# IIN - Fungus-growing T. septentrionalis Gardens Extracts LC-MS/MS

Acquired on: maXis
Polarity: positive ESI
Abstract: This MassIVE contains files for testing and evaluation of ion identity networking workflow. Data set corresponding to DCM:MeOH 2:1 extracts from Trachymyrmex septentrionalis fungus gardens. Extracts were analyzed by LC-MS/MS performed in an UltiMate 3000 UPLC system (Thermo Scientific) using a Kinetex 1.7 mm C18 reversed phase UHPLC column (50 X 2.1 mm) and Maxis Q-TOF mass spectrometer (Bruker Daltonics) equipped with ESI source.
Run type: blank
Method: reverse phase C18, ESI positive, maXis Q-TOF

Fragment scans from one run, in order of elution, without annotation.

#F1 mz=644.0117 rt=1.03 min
644.018:100 641.456:8 639.961:11 638.007:9 603.009:17 602.022:54 582.017:12 562.013:7 540.011:8 517.200:7 455.967:8 391.962:8 373.977:11 215.074:7

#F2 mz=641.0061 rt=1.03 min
641.011:55 622.040:16 620.946:10 619.959:5 602.997:18 602.846:5 602.015:100 601.926:13 583.021:10 582.001:10 577.700:7 540.008:11 456.015:14

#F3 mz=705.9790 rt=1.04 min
686.982:12 685.954:12 645.092:15 644.003:100 639.967:14 619.943:9 602.022:35 595.995:8 581.999:18 579.630:9 456.000:10 371.951:10 287.950:10 254.925:9

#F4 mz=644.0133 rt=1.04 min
644.021:100 639.950:11 603.020:5 602.019:22 563.004:6 561.987:6 537.980:7 518.000:7 482.860:5 456.972:6 391.974:14 352.945:6 327.994:7 167.995:7

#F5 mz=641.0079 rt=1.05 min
622.016:8 607.536:9 603.017:51 602.037:100 585.018:9 582.037:9 539.990:14 538.752:11 537.996:13 455.979:9 435.966:8 380.802:13 373.243:13 350.006:15

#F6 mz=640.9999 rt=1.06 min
604.046:8 603.023:20 602.020:100 601.925:7 599.436:5 579.740:6 579.126:10 562.963:9 541.991:6 537.132:7 517.986:12 396.953:9 329.001:21 264.922:15

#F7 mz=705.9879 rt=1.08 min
705.987:66 691.097:15 686.085:14 645.012:22 644.940:13 644.015:100 643.908:16 622.058:16 602.033:36 582.010:14 540.033:13 495.965:15 374.722:17 251.060:13

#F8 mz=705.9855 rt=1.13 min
705.984:46 685.960:5 645.024:18 644.014:100 610.765:5 603.030:5 602.036:5 601.997:6 587.698:5 492.918:5 476.942:5 413.263:4 393.826:5 326.294:4

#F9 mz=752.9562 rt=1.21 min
714.959:18 711.916:12 709.887:13 705.968:100 697.935:20 696.952:10 686.974:11 603.068:15 602.024:43 540.052:17 444.057:11 132.902:14 129.052:16 126.041:16

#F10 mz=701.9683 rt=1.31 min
685.999:18 645.011:16 644.010:100 643.942:7 622.034:11 602.023:25 594.724:5 593.959:7 499.967:10 480.962:7 453.803:5 414.949:11 290.902:13 283.937:12

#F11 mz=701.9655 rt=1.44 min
685.978:5 670.275:5 659.972:9 645.031:12 644.017:100 643.967:10 622.029:10 604.042:6 602.022:13 601.966:8 559.044:7 459.986:5 434.741:6 406.883:11

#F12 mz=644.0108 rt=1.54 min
639.960:25 638.989:21 620.989:19 604.010:16 602.034:100 562.035:24 561.969:18 557.308:17 498.021:22 497.970:17 478.006:19 332.936:16 204.975:18 203.997:17

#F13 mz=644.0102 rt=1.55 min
644.004:100 638.964:10 637.968:11 622.956:11 606.276:11 604.042:14 603.041:11 602.027:85 540.004:12 517.996:10 455.979:10 373.991:11 319.990:12 172.022:13

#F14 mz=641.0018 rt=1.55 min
641.004:100 622.049:9 603.044:37 602.022:99 601.947:10 555.953:10 540.010:34 538.007:13 517.995:11 499.100:17 487.081:19 472.817:9 427.922:12 318.795:11

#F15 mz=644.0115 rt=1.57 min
644.015:100 630.994:8 603.004:8 602.029:77 599.958:9 519.012:9 505.667:9 436.198:11 351.957:13 351.007:10 311.943:12 299.983:14 290.783:8 269.959:10

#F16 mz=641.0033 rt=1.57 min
638.031:9 637.968:6 603.034:20 602.022:100 597.984:5 581.974:6 562.022:18 549.770:8 480.125:6 456.991:6 395.980:6 391.977:6 333.226:11 193.948:7

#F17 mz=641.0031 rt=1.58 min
641.007:32 603.030:24 602.019:100 601.900:16 562.014:13 540.021:14 486.756:11 419.146:13 412.780:13 354.964:11 337.994:12 329.964:13 188.926:16 120.975:14

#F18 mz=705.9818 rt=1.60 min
705.987:100 685.965:11 685.115:12 666.000:10 663.895:11 645.063:14 645.007:41 644.014:93 643.933:10 622.020:10 603.010:14 602.023:69 595.964:9 583.027:11

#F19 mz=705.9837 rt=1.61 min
686.997:17 645.038:15 644.010:100 603.046:17 602.024:68 593.982:9 582.033:22 518.012:14 498.859:9 364.935:9 326.913:15 269.937:10 248.983:10 188.923:9

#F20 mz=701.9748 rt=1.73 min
698.960:9 685.982:12 679.965:11 677.999:11 645.025:24 644.005:100 643.902:13 641.047:16 637.969:10 619.182:14 602.029:36 582.010:11 419.699:13 175.044:8

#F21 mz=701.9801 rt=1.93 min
657.983:7 645.028:9 644.988:9 644.017:100 643.821:9 639.966:11 602.025:28 582.014:10 557.607:7 489.903:8 385.175:5

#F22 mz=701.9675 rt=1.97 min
685.958:27 644.990:27 644.015:100 643.951:19 638.963:13 624.019:12 621.962:11 602.021:34 517.994:12 461.123:11 449.827:11 382.843:11 340.007:15 273.176:12

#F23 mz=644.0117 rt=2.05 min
644.008:98 619.955:11 606.971:10 602.999:13 602.021:100 519.996:16 518.011:18 455.991:25 351.966:17 331.956:10 320.995:11 291.939:12 274.932:10 186.979:10

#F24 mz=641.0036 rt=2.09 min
641.013:24 620.958:7 603.049:10 603.021:10 602.030:100 597.988:7 563.005:7 557.016:8 540.993:7 520.003:9 519.002:10 479.981:7 302.842:10 300.990:9

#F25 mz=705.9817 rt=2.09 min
705.972:63 685.978:23 645.013:33 644.013:100 623.041:13 602.021:63 582.010:33 562.022:16 513.873:14 452.702:12 447.934:12 444.003:13 330.943:14 220.929:16

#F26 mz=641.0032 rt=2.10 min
622.050:9 603.974:6 603.053:21 603.004:10 602.025:100 601.836:6 581.994:10 541.004:6 540.000:9 516.212:7 504.832:7 462.830:10 411.862:6 326.812:12

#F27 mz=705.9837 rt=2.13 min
705.992:91 685.977:14 662.016:11 645.008:14 644.013:100 603.025:7 602.027:47 584.951:8 582.031:14 476.960:8 435.973:21 397.046:9 329.244:8 188.004:10

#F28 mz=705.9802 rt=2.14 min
705.983:100 685.945:14 644.978:12 644.118:10 644.008:93 643.961:38 622.036:17 603.023:16 602.989:13 602.089:13 602.005:62 582.006:11 562.008:12 544.794:13

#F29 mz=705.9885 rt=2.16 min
689.992:19 685.989:13 675.992:15 644.006:63 623.863:15 603.957:20 602.015:100 601.930:15 598.722:13 582.996:12 582.007:15 550.707:15 465.775:15 450.929:17

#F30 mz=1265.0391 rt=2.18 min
1137.455:13 1120.677:10 1038.644:6 891.810:12 864.821:10 829.679:9 646.033:13 645.042:20 644.036:100 643.936:7 643.893:6 621.631:7 558.756:8 521.839:10

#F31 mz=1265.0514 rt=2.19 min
1083.277:9 1082.440:5 851.205:6 645.013:16 644.014:100 622.023:7 583.738:6 583.604:5 530.797:5 521.174:5 516.045:11 484.709:5 440.716:10 263.997:8

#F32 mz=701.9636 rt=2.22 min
693.984:15 685.976:11 679.989:8 675.966:7 655.984:7 645.002:24 644.014:100 630.766:9 602.033:23 565.788:7 524.910:8 476.881:6 470.938:6 405.943:9

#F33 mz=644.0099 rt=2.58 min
644.003:100 639.994:11 639.955:10 620.967:12 603.030:12 602.015:74 601.952:27 561.986:11 497.966:11 456.008:15 351.002:13 350.002:11 327.860:10 326.195:12

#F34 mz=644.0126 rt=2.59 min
644.008:94 639.972:32 604.017:13 603.028:20 602.016:100 563.016:11 561.986:16 537.960:9 478.930:10 473.785:9 455.872:11 453.715:12 393.963:14 267.964:10

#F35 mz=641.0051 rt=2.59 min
641.005:15 622.036:4 603.109:5 603.025:20 602.022:100 582.036:6 580.056:4 549.008:5 540.005:8 455.981:4 435.976:4 393.951:5 319.004:4 279.969:4

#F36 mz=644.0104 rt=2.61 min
603.042:32 602.029:100 601.965:19 582.024:36 562.020:39 538.021:22 499.994:19 331.955:17 311.965:22 307.954:20 284.979:18 282.908:17 266.928:20 260.047:18

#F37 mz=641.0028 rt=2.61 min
641.005:42 637.869:8 631.009:12 604.037:9 602.019:100 601.796:8 582.002:10 561.990:14 479.988:9 462.118:9 410.797:9 333.000:14 248.983:11 193.804:13

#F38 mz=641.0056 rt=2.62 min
603.000:7 602.138:7 602.016:100 601.946:5 561.970:5 488.805:4 485.160:5 455.967:4 450.812:4 336.954:4 321.013:5 314.200:5 290.970:4 247.896:6

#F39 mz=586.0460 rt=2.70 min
586.049:12 558.998:13 558.924:12 558.012:100 557.843:10 478.987:13 457.105:12 416.954:15 300.870:13 296.941:11 289.001:11 183.955:11 156.954:16 155.042:22

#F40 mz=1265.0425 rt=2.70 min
1095.688:7 1040.812:6 917.021:10 755.904:12 674.820:7 645.005:35 644.115:6 644.010:100 621.988:6 590.352:9 584.591:6 578.618:5 433.375:7 413.268:6

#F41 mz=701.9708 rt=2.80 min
685.967:10 675.948:13 660.966:9 659.953:10 645.034:10 644.007:100 601.993:11 561.983:12 556.144:11 525.721:12 455.993:10 442.124:9 373.088:10 297.007:15

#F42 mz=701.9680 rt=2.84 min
682.069:11 677.936:20 657.997:14 657.921:18 644.010:100 622.032:17 604.969:13 602.043:16 602.007:22 581.778:12 456.961:13 284.917:13 226.036:16 189.962:12

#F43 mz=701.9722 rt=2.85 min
685.999:15 685.958:13 645.019:14 644.003:100 622.042:23 602.021:55 589.072:12 581.996:22 574.772:13 573.972:11 551.124:18 324.812:16 290.986:14 112.985:24

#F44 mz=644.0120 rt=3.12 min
644.007:67 641.019:10 617.991:11 604.030:14 603.029:33 602.019:100 600.964:14 539.994:12 518.006:17 491.951:11 391.983:11 289.941:10 212.921:10 211.049:11

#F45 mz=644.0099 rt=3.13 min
644.019:64 619.975:10 617.988:12 603.042:21 602.025:100 582.018:19 540.909:10 540.032:8 517.997:10 455.985:16 301.183:14 291.957:10 232.981:9 225.972:12

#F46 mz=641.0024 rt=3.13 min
641.004:13 631.011:8 603.018:10 602.092:9 602.026:100 583.024:4 560.889:5 517.997:8 499.982:7 478.955:5 477.974:10 465.956:5 294.918:4 277.923:4

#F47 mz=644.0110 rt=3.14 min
644.010:70 637.965:14 619.952:13 603.014:17 602.022:100 582.020:19 541.002:12 540.009:17 538.000:14 518.003:19 502.007:27 260.969:11 162.996:11 125.993:10

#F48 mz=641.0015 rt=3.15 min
622.012:21 617.892:13 603.014:39 601.998:100 601.924:11 581.999:29 538.009:10 520.072:11 455.961:10 422.859:10 373.957:10 311.157:10 298.981:14 294.970:9

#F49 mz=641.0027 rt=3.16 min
641.000:17 622.023:5 602.024:100 601.902:6 582.003:9 563.024:5 540.003:13 534.210:6 524.986:7 521.986:6 518.006:6 476.996:6 289.998:5 226.983:5

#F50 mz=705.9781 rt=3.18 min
705.972:42 644.055:13 643.997:100 643.886:13 638.986:18 623.029:11 603.014:12 602.002:52 598.736:11 581.999:11 545.179:13 517.752:11 481.756:12 335.900:13

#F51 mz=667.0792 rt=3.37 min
624.126:2 624.046:3 623.030:13 622.028:100 621.893:3 558.019:5 557.979:4 539.993:10 478.018:3 475.989:3 455.997:1 393.961:1 373.964:2 331.960:1

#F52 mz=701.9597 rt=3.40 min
677.946:8 645.016:7 643.998:100 622.004:9 602.024:13 601.985:10 540.029:8 534.179:10 511.970:9 493.281:9 491.853:9 455.908:8 399.060:7 183.180:8

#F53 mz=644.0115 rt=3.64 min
640.953:17 603.015:10 602.021:100 584.000:10 582.010:16 567.282:9 521.983:20 518.012:28 460.970:9 415.968:9 341.138:10 306.847:10 270.978:13 254.921:14

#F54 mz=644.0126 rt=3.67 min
644.005:72 637.986:12 618.019:12 617.940:11 602.021:100 583.031:12 561.991:18 540.011:17 519.983:13 476.987:11 455.995:15 393.973:11 244.006:12 215.991:11

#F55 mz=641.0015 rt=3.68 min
640.996:26 638.690:6 603.104:6 603.021:28 602.030:100 599.960:6 540.014:7 514.986:6 513.093:6 468.878:5 455.983:6 327.026:6 202.089:8 167.941:6

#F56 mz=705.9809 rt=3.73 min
705.971:58 685.984:26 644.015:100 610.750:15 602.017:35 582.020:14 487.740:19 471.188:13 455.719:12 452.259:19 398.032:14 374.943:12 347.706:20 284.984:13

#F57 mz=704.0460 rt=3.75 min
695.977:14 677.981:9 644.984:8 644.009:100 635.430:9 582.023:10 562.738:8 558.089:8 495.697:10 436.851:12 309.938:10 304.927:9 297.989:12 293.868:11

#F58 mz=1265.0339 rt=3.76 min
1151.875:7 1110.923:7 1042.538:7 895.417:10 785.940:8 647.025:7 645.002:14 644.020:100 628.670:6 619.788:6 613.691:7 580.751:6 542.653:7 441.891:7

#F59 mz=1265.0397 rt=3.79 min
1148.523:7 825.678:8 757.931:5 645.939:7 644.980:28 644.779:8 643.994:100 621.975:5 596.800:11 584.848:8 559.584:5 552.782:6 535.695:13 140.064:10

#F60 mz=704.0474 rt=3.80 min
697.903:7 645.041:15 645.008:8 644.022:100 643.895:10 602.016:17 597.945:10 555.036:7 518.045:8 517.413:15 478.233:12 455.904:8 392.233:10 116.070:7

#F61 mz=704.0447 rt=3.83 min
645.984:10 645.003:20 643.998:100 639.963:10 621.995:8 601.994:21 581.993:14 577.367:9 527.906:10 473.807:10 467.086:13 430.949:8 178.879:13 138.064:11

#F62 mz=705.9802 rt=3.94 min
705.988:49 685.904:21 645.030:30 644.023:100 582.051:14 562.058:12 521.085:13 434.927:12 388.828:14 371.981:10 319.099:15 266.801:18 237.229:10 100.940:14

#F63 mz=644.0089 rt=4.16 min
640.979:11 603.050:33 602.084:34 602.040:100 540.087:11 540.044:12 375.990:12 335.137:13 269.013:13 268.917:11 226.821:12 215.046:12 202.966:12 125.983:14

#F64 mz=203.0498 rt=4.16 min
187.046:16 186.052:92 185.043:100 160.032:4 153.070:15 146.097:13 125.008:40 109.006:12

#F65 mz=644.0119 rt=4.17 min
644.004:84 641.006:11 640.006:10 622.045:16 620.956:12 602.024:100 517.982:11 515.193:10 477.903:9 395.965:9 356.853:10 308.994:10 286.936:10 207.953:10

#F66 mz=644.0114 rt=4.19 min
644.016:69 619.976:12 603.024:24 602.109:10 602.025:100 582.011:22 541.980:11 540.010:13 373.961:11 371.966:13 300.973:11 292.010:11 183.949:11 168.851:10

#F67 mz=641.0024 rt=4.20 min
637.994:8 622.041:5 603.034:17 602.022:100 582.012:9 557.690:7 540.012:7 539.011:7 525.031:8 504.749:5 477.959:6 411.999:6 394.999:7 393.954:7

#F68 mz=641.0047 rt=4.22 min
604.095:14 604.007:14 603.055:12 603.012:20 602.104:24 602.014:100 563.008:10 561.986:14 524.747:12 517.987:13 515.374:11 350.891:13 302.738:11 300.835:12

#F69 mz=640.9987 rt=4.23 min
640.998:9 603.032:22 602.019:100 582.007:6 541.017:5 540.008:7 522.336:6 502.862:5 479.988:5 436.800:5 403.131:6 338.000:7 290.949:7 224.982:5

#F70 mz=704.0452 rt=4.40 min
685.977:10 645.012:10 644.073:9 644.002:100 640.971:15 431.940:11 411.915:11 338.262:12 319.134:10 294.902:11 204.892:11 197.883:13 177.029:14 171.025:14

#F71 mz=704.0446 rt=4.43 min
686.021:15 645.059:18 644.026:100 602.027:40 529.855:9 459.743:11 439.071:9 373.964:12 361.052:11 302.823:15 287.105:11 207.052:12 162.921:11 125.986:10

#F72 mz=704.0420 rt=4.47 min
645.004:14 644.013:100 585.054:12 562.021:11 539.000:13 533.038:11 484.293:13 390.836:16 384.085:15 364.967:12 307.915:18 226.852:14 181.122:13 150.991:12

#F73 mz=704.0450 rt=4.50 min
644.065:18 644.005:100 618.980:10 606.979:10 602.015:16 591.981:13 582.008:11 425.812:11 299.126:10 278.935:13 207.956:10 206.923:17 186.896:12 97.969:17

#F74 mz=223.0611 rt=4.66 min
211.002:21 210.007:13 209.009:100 208.028:13 207.028:67 194.997:11 191.072:11 191.002:46 189.126:6 189.021:11 184.023:5 152.951:11 143.083:8 137.012:10

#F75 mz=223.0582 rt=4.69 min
210.003:16 209.008:27 208.021:18 207.028:100 191.994:20 190.995:92 190.035:20 162.961:18 151.032:11 149.030:9 95.010:20

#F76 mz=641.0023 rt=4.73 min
619.938:10 619.138:10 603.019:17 602.020:100 600.890:10 582.018:18 581.982:9 572.058:10 538.057:10 525.698:8 520.014:10 518.004:14 478.993:8 220.919:11

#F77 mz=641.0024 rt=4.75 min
619.672:14 604.008:20 603.029:26 602.034:100 601.895:14 586.997:13 582.022:16 517.999:20 464.085:20 455.993:16 291.013:15 216.099:16 130.999:19 103.005:22

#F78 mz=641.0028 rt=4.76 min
640.995:33 603.014:7 602.015:100 592.022:7 561.998:10 540.996:8 540.009:5 518.007:9 439.105:5 366.798:5 312.986:4 298.975:6 275.147:4 116.072:8

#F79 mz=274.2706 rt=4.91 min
274.271:100 256.259:22 230.245:6 166.153:11 158.017:12

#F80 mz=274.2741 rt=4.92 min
274.277:100 256.264:11 230.255:4 215.070:2 206.970:4 106.095:3 102.092:7 102.075:5

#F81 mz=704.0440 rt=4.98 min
645.029:30 644.021:100 618.745:9 604.082:9 602.047:14 602.012:10 517.764:9 509.000:13 486.738:10 419.962:9 358.932:9 333.170:10 158.929:12 113.030:14

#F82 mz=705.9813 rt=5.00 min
705.987:25 659.956:10 645.052:11 644.082:16 644.010:100 617.520:12 602.040:15 561.874:11 507.750:12 497.008:10 455.954:16 376.043:12 307.972:11 259.046:12

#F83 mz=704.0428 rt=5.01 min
685.997:23 644.010:100 603.023:25 602.059:11 601.985:29 582.982:14 582.008:11 561.048:13 554.936:11 428.945:18 423.038:12 412.848:10 390.899:13 352.945:10

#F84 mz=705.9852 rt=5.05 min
705.979:16 645.006:16 644.010:100 624.182:11 621.034:10 620.921:11 566.135:10 514.912:11 433.989:13 393.991:11 331.017:10 292.078:16 269.973:12 268.010:10

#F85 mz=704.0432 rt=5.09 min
645.018:15 644.012:100 620.988:9 601.006:9 593.975:12 585.091:14 560.152:12 460.700:16 330.777:12 330.015:18 284.996:17 196.905:11 170.859:12 129.054:11

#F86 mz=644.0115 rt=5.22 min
644.021:71 640.971:17 639.979:12 639.924:11 622.013:11 602.019:100 561.986:12 540.003:22 521.987:12 518.909:10 342.751:9 337.205:11 175.029:10 174.844:12

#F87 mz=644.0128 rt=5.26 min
644.008:86 637.969:20 631.011:27 602.996:23 602.015:100 601.957:23 563.022:24 561.961:19 528.946:19 472.191:19 455.975:26 421.026:19 325.065:20 268.922:19

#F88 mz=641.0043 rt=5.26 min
641.006:35 637.965:13 632.970:18 602.006:100 594.997:13 580.039:13 560.025:14 539.994:28 522.004:15 456.700:13 455.992:18 415.944:16 248.889:16 162.986:18

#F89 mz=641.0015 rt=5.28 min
603.034:28 602.315:16 602.028:100 601.982:27 600.119:15 582.067:20 582.018:18 576.890:12 539.992:12 522.989:14 519.029:16 436.900:19 319.030:17 232.923:19

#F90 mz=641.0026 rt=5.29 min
641.004:20 624.937:8 624.073:7 603.031:11 602.031:100 601.974:12 552.900:7 521.987:7 520.000:8 455.977:15 377.192:9 309.995:8 276.978:8 155.004:9

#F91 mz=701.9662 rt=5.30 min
644.008:100 616.591:11 611.744:15 602.029:22 522.370:12 471.218:12 470.993:14 448.672:12 439.010:11 355.017:12 287.048:12 272.826:15 242.992:15 198.935:12
